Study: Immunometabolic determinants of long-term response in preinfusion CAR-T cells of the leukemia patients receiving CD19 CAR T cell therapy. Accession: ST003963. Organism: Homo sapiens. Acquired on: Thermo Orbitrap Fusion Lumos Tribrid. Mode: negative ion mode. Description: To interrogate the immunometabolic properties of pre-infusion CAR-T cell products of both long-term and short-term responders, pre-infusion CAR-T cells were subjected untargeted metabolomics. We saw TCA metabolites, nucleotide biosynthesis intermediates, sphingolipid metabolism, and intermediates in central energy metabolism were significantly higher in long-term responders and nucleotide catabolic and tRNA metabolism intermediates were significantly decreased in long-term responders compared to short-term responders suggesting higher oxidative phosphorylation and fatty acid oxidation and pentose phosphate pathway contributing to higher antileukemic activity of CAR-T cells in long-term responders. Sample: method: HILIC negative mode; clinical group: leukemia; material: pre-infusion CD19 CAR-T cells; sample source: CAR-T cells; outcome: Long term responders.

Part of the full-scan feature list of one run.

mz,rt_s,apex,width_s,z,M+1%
72.9931,435,1.6e5,5,-,-
158.9391,435,5.6e4,26,-,-
115.0512,435,4.7e4,8,-,-
312.8229,435,3.2e4,53,-,-
116.9725,436,1.3e5,27,-,-
522.8976,436,4.6e4,7,-,-
331.0646,436,3.1e4,5,-,-
141.0103,437,1.1e5,6,-,-
197.9636,437,7.0e4,13,-,-
249.0613,437,4.4e4,9,-,-
178.2934,437,3.6e4,5,-,-
129.0557,438,1.6e5,4,-,-
440.9492,438,1.1e5,25,-,-
522.9522,438,7.3e4,15,1,21
440.8947,438,6.3e4,21,-,-
116.0254,438,1.8e5,6,1,8
156.9908,438,6.7e4,103,-,-
157.9706,438,5.2e4,25,-,-
87.0087,439,1.6e5,8,-,-
112.9992,439,2.4e5,3,-,-
94.9806,440,1.9e5,2,-,-
135.0299,440,7.5e4,10,-,-
115.0512,440,6.4e4,4,-,-
202.0995,440,1.1e5,8,-,-
116.9285,440,1.1e5,9,-,-
202.0533,440,8.9e4,4,-,-
115.0401,441,2.1e5,9,1,8
143.0713,441,1.4e5,75,-,-
98.0247,441,1.2e5,21,-,-
297.0468,441,8.8e4,9,-,-
79.9572,441,1.5e5,6,-,-
100.0040,441,1.4e5,8,-,-
235.0759,441,1.0e5,6,-,-
259.0729,441,7.2e4,5,-,-
178.2916,441,5.4e4,4,-,-
211.0754,441,5.4e4,4,-,-
333.0739,441,4.8e4,9,-,-
377.0999,441,4.5e4,4,-,-
475.1900,441,4.4e4,4,-,-
335.0893,441,4.3e4,9,-,-
202.0376,441,3.5e4,8,-,-
415.0278,441,3.1e4,5,-,-
111.0200,442,2.9e5,77,-,-
295.0499,442,2.5e5,7,-,-
88.0040,442,2.2e5,16,-,-
129.0557,442,1.6e5,7,1,7
91.0301,442,1.5e5,4,-,-
95.0250,442,1.2e5,15,-,-
202.1026,442,1.1e5,4,-,-
579.1754,442,8.4e4,4,1,27
202.4727,442,7.2e4,7,-,-
661.1790,442,6.8e4,4,1,27
489.0340,442,5.6e4,5,1,31
89.8135,442,3.4e4,2,-,-
519.0131,442,3.2e4,6,-,-
102.0098,442,3.2e4,39,-,-
337.0509,442,3.0e4,4,-,-
236.5905,442,2.9e4,5,-,-
474.9944,442,2.7e4,5,-,-
411.0567,442,2.4e5,4,1,17
116.0254,442,1.9e5,19,-,-
72.9931,442,1.8e5,33,-,-
202.0413,442,9.7e4,3,-,-
122.9758,442,8.8e4,15,-,-
93.0094,442,7.7e4,82,-,-
287.0519,442,7.2e4,9,-,-
267.0653,442,6.1e4,19,-,-
202.1121,442,5.7e4,5,-,-
453.1039,442,5.0e4,5,-,-
250.1446,442,4.3e4,75,-,-
296.0534,443,2.8e4,4,-,-
257.0278,444,1.2e5,5,-,-
73.0294,445,2.0e5,24,-,-
133.0142,445,1.5e5,4,-,-
125.0432,445,4.7e4,7,-,-
91.0301,446,1.3e5,3,-,-
141.0114,446,6.1e4,3,-,-
202.0486,446,4.2e4,5,-,-
303.0072,446,2.8e4,7,-,-
119.9470,447,5.6e4,32,-,-
436.8689,447,3.6e4,23,-,-
112.9992,448,2.7e5,21,-,-
418.9128,448,1.2e5,23,-,-
202.0579,448,1.1e5,2,-,-
190.0155,448,7.9e4,4,-,-
108.0125,448,6.9e4,5,-,-
442.9489,448,3.3e4,19,-,-
518.8716,448,2.9e4,14,-,-
281.9775,448,2.7e4,4,-,-
358.9460,448,1.7e5,29,-,-
276.9427,448,1.6e5,37,-,-
101.0244,448,1.4e5,20,-,-
360.9458,448,4.9e4,30,-,-
418.9672,448,4.8e4,20,-,-
176.9294,448,3.5e4,34,-,-
496.8902,448,3.3e4,27,-,-
578.8386,448,2.7e4,16,-,-
131.0350,449,1.6e5,3,-,-
358.8916,449,9.2e4,29,-,-
500.9159,449,5.0e4,17,-,-
